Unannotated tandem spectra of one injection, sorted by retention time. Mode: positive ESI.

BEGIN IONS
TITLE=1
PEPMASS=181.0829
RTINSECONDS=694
56.9644 85
65.0381 31
84.9591 999
102.9697 117
121.0280 59
124.0500 56
149.0230 303
163.0386 162
END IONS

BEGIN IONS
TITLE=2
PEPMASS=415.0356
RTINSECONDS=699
73.0461 641
91.0566 854
107.9657 35
295.1932 33
302.1424 34
313.2042 133
326.9659 55
331.2138 76
344.9753 999
415.0359 200
END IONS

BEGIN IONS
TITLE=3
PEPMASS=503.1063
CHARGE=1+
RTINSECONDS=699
73.0464 249
91.0569 296
149.0443 312
167.0549 680
239.0944 171
281.0511 100
299.0609 999
344.9756 301
359.0278 122
415.0356 136
END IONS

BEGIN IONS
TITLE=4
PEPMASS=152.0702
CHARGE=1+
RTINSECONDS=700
79.0536 210
80.0490 182
82.0644 150
96.0802 198
106.0644 238
107.0484 182
110.0593 999
124.0749 292
134.0592 183
152.0703 471
END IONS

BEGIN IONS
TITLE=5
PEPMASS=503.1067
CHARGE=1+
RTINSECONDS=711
73.0464 263
91.0569 293
149.0443 299
167.0548 606
239.0942 165
281.0505 104
299.0605 999
344.9749 302
359.0271 137
415.0348 147
END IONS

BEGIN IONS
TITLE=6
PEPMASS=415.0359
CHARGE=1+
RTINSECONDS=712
61.0098 36
73.0461 660
80.9470 32
91.0566 888
107.9660 50
313.2038 117
326.9661 72
331.2145 75
344.9753 999
415.0356 222
END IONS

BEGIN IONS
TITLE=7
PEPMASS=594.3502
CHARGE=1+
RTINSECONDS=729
73.0464 59
77.0048 365
91.0568 59
95.0153 386
121.0308 66
145.0672 206
147.0465 999
189.0932 101
191.0726 239
235.0993 71
END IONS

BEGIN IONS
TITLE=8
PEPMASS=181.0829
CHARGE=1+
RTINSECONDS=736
67.0539 45
81.0696 47
95.0851 47
98.9838 999
109.0644 31
123.0801 107
127.0152 81
139.0540 137
153.0697 49
155.0854 53
END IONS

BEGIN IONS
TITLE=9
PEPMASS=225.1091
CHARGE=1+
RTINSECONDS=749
56.9644 738
57.0695 797
81.0329 760
81.0693 951
95.0850 952
105.0692 865
123.0434 999
179.1060 823
183.1161 714
193.1407 805
END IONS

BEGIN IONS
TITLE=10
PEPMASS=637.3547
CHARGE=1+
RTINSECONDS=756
165.0895 31
184.0725 62
224.0646 91
335.1333 154
347.1333 44
461.3225 999
461.3976 40
END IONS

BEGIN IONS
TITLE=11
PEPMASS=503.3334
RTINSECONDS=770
73.0461 133
91.0565 163
149.0439 177
167.0545 323
239.0940 85
289.1767 120
299.0610 480
300.0612 58
344.9760 139
503.3303 999
END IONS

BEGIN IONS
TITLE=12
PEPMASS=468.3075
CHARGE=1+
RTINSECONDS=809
57.0695 185
62.0595 210
71.0852 82
85.1005 104
95.0852 117
104.1063 331
184.0727 390
296.2932 105
327.2886 999
468.3019 621
END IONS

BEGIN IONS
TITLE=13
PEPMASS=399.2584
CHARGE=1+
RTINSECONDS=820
55.0540 34
57.0695 45
71.0849 43
81.0693 45
95.0849 36
133.0340 123
161.0290 999
179.0394 42
333.2489 35
399.2565 44
END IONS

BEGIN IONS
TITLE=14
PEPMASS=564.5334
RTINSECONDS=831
62.0596 64
247.1657 44
248.1689 37
282.2779 182
300.2885 39
308.2936 46
339.2493 767
340.2526 999
END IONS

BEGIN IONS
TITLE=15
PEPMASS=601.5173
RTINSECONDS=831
55.0538 346
67.0537 776
69.0693 550
81.0692 999
83.0849 447
93.0692 319
95.0848 980
109.1004 461
121.1004 319
601.5192 637
END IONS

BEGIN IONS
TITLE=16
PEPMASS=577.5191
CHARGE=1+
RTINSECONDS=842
57.0695 880
67.0538 532
69.0695 775
71.0851 598
81.0694 986
83.0851 740
95.0851 999
109.1007 552
147.1164 527
577.5194 709
END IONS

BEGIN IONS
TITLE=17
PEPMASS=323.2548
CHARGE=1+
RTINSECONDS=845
56.9643 999
57.0696 55
70.9798 221
88.9909 55
92.9852 75
107.0007 90
110.9955 129
125.0118 67
306.2050 367
END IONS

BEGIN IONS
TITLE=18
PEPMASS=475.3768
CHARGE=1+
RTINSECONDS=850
55.0539 215
57.0695 280
67.0538 228
69.0694 398
81.0694 344
83.0850 245
93.0693 236
95.0850 378
439.3585 262
475.3792 999
END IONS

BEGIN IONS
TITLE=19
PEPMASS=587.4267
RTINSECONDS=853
57.0695 36
81.0692 36
95.0848 45
109.1005 45
219.0985 919
303.2289 69
304.2321 100
305.2357 51
341.2359 42
587.4305 999
END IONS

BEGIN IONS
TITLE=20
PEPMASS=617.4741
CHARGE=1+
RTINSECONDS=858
86.0960 70
124.9994 35
184.0729 750
337.2342 112
338.2381 40
339.2500 999
340.2535 48
341.2561 32
END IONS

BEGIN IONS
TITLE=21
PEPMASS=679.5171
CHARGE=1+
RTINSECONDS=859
95.0848 43
321.2094 473
323.2252 258
339.2198 783
341.2354 999
353.2364 55
355.2503 41
359.2458 330
397.2610 70
679.5125 112
END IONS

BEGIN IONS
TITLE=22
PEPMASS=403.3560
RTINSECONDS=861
55.0538 177
67.0537 271
69.0694 276
81.0693 384
93.0692 307
95.0849 349
107.0848 216
109.1005 229
121.1005 296
403.3572 999
END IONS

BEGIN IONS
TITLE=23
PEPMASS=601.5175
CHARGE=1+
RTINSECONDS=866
55.0538 334
67.0537 734
69.0693 512
81.0692 978
83.0849 430
93.0692 307
95.0848 999
109.1004 495
121.1004 332
601.5192 795
END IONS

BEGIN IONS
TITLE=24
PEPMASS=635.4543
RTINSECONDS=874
337.2043 176
355.2153 695
373.2255 999
387.2405 62
391.2357 59
635.4557 214
END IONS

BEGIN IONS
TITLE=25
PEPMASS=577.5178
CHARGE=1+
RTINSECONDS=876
57.0695 879
67.0538 508
69.0694 680
71.0851 678
81.0694 812
83.0850 691
95.0850 999
97.1006 520
109.1006 511
577.5190 842
END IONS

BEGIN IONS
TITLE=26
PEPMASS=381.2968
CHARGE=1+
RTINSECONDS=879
55.0541 55
67.0541 70
69.0695 81
81.0694 114
95.0850 125
97.1011 48
109.1008 78
121.1004 82
135.1163 53
381.2976 999
END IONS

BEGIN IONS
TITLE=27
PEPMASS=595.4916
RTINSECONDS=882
57.0695 625
67.0537 740
69.0693 999
81.0692 972
83.0849 727
95.0847 987
97.1005 710
109.1005 825
121.1002 686
184.0728 870
END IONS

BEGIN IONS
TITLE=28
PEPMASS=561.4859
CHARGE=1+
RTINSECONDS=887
57.0695 202
67.0538 322
69.0694 232
81.0694 600
83.0850 236
95.0850 634
97.1006 203
109.1007 316
121.1007 180
561.4888 999
END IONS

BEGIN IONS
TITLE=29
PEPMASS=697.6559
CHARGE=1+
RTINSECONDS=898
81.0689 41
86.0956 105
104.1059 47
114.9999 43
120.9649 42
124.9993 81
184.0726 999
248.2892 39
360.3225 220
379.2509 45
END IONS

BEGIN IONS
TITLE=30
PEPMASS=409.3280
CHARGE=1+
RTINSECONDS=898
57.0694 633
74.9588 47
89.0487 44
186.0910 71
263.7942 47
298.2153 999
395.7377 49
END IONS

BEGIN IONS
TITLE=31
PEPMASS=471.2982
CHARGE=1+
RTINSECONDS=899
351.2570 314
369.2671 999
383.2834 58
387.2777 217
425.2928 40
471.2986 40
END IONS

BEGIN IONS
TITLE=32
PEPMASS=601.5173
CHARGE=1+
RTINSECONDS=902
57.0695 343
67.0538 748
69.0694 500
81.0693 979
83.0850 435
93.0693 362
95.0849 999
109.1005 501
121.1005 366
601.5114 764
END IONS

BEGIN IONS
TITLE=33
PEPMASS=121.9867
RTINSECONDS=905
57.9344 999
59.9401 71
65.0381 41
66.0415 73
79.0536 57
94.0645 41
107.0723 45
107.9709 165
END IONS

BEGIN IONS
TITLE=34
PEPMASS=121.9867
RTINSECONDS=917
57.9344 999
59.9401 62
65.0382 30
66.0415 50
79.0537 62
94.0645 40
107.0722 49
107.9709 152
END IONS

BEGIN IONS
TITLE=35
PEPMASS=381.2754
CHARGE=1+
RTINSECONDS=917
55.0539 72
57.0696 110
67.0537 72
69.0699 103
81.0694 162
83.0850 89
95.0851 124
107.0853 72
109.1005 87
381.2805 999
END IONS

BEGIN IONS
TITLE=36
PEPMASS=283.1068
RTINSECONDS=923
198.0780 102
212.0938 136
213.1016 248
224.0938 186
226.0729 317
227.1170 109
240.0884 211
241.0963 999
255.1122 253
283.1078 646
END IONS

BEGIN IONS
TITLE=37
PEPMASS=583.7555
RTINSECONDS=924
227.1172 52
253.1328 35
269.1283 32
271.1072 45
285.1226 35
286.1305 178
297.1227 999
298.1262 177
299.1384 522
END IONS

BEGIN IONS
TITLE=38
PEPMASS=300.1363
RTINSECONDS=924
198.1100 176
212.1259 381
213.1327 396
226.1044 525
240.1203 529
241.1276 410
255.1188 167
258.1306 274
272.1463 999
285.1178 282
END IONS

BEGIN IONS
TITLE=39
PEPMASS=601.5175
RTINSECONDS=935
55.0539 323
67.0538 763
69.0694 530
81.0693 999
83.0850 425
93.0692 324
95.0849 943
109.1005 496
121.1005 355
601.5106 768
END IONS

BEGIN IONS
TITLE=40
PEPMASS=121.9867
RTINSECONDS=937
57.9344 999
59.9401 64
79.0536 56
94.0645 40
107.0723 46
107.9708 158
END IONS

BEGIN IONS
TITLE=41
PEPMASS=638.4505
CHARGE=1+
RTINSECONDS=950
146.9806 675
280.2621 47
474.4644 55
514.4573 999
638.4490 192
END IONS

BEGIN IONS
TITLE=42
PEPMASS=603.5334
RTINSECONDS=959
55.0539 462
57.0695 444
67.0538 667
69.0694 696
81.0694 911
83.0850 618
95.0850 999
97.1006 425
109.1007 535
603.5353 790
END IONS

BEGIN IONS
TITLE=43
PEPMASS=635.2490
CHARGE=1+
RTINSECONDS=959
136.9304 58
154.9407 70
210.9668 150
228.9774 108
264.2675 67
265.2709 58
319.1937 94
337.2040 111
455.1864 297
473.1960 999
END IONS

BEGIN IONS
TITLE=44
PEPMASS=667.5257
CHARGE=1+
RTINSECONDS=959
60.0441 92
91.1037 48
95.0849 71
102.8509 49
104.1071 49
184.0724 121
199.8902 48
210.9158 52
577.9617 53
667.5259 999
END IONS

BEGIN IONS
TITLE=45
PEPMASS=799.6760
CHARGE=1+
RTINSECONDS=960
57.0695 49
60.0804 31
71.0851 30
81.0694 37
86.0959 163
95.0850 47
124.9993 83
184.0729 999
185.0762 124
799.6806 81
END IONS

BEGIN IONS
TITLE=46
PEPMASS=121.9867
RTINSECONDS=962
57.9344 999
59.9401 65
79.0537 57
94.0645 37
107.0723 36
107.9709 155
END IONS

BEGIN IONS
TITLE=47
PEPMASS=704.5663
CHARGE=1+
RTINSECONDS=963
60.0804 35
86.0959 138
87.0993 47
124.9992 75
184.0728 999
185.0761 415
186.0774 352
187.0805 44
END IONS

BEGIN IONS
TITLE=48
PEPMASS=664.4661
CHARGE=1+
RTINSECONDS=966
146.9809 549
501.4843 48
540.4738 60
541.4771 999
END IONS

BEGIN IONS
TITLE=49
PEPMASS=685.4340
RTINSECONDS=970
86.0960 124
104.1063 43
124.9995 53
146.9814 64
184.0728 865
185.0761 182
186.0772 82
505.2012 45
561.5027 89
685.4319 999
END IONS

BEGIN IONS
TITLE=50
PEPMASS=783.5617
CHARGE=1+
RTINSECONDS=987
60.0804 39
86.0958 184
87.0992 45
104.1063 38
124.9992 93
184.0728 999
185.0762 264
186.0771 197
END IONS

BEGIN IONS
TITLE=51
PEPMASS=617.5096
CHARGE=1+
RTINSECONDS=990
55.0538 417
57.0696 462
67.0537 839
69.0695 526
81.0693 969
83.0849 669
95.0848 849
109.1007 640
264.2681 999
265.2721 674
END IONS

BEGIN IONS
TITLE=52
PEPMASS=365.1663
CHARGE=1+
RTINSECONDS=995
56.9645 295
136.9210 258
154.9315 529
157.1006 48
172.9420 999
186.9575 82
190.9524 595
204.9681 47
271.1935 53
351.1499 154
END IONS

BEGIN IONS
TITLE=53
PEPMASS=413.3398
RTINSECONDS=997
60.0803 999
77.0077 106
95.0182 72
156.9642 63
170.9800 41
174.9748 113
188.9904 55
301.1403 68
371.1942 300
404.3045 32
END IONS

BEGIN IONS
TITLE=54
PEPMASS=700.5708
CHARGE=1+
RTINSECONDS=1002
60.0805 41
86.0958 130
124.9990 46
184.0727 999
185.0761 79
264.2683 162
265.2716 150
266.2749 69
469.3538 30
593.6462 31
END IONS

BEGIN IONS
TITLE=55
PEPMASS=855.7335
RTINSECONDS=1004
60.0804 38
86.0959 169
124.9992 106
184.0728 999
185.0762 124
END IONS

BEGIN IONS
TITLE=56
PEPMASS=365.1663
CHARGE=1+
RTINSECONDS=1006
56.9645 365
136.9211 128
154.9317 329
168.9472 42
172.9421 844
186.9576 141
190.9526 999
204.9682 214
208.9630 92
351.1498 64
END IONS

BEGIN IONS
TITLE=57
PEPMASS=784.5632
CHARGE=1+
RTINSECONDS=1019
60.0803 30
86.0958 171
87.0992 52
124.9991 84
184.0727 999
185.0760 412
186.0772 432
187.0803 105
END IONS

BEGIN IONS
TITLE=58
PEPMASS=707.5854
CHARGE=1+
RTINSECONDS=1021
60.0804 40
86.0958 186
87.0991 66
124.9992 91
127.0036 34
184.0728 999
185.0761 546
186.0773 616
187.0803 158
END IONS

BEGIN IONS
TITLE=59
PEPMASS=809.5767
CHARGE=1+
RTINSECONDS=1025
60.0803 49
86.0958 154
87.0992 46
124.9991 104
184.0728 999
185.0761 302
186.0773 224
END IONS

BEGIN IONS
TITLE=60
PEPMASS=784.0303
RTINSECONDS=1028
60.0803 32
86.0958 165
124.9991 80
184.0727 999
185.0762 153
186.0773 32
END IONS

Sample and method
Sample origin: Homo sapiens
Mass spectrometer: Orbitrap Fusion Lumos
Material: plasma (NIST SRM 1950)
Method: C18 HSS T3, positive mode
Extract: cold ethanol protein precipitation
Dataset: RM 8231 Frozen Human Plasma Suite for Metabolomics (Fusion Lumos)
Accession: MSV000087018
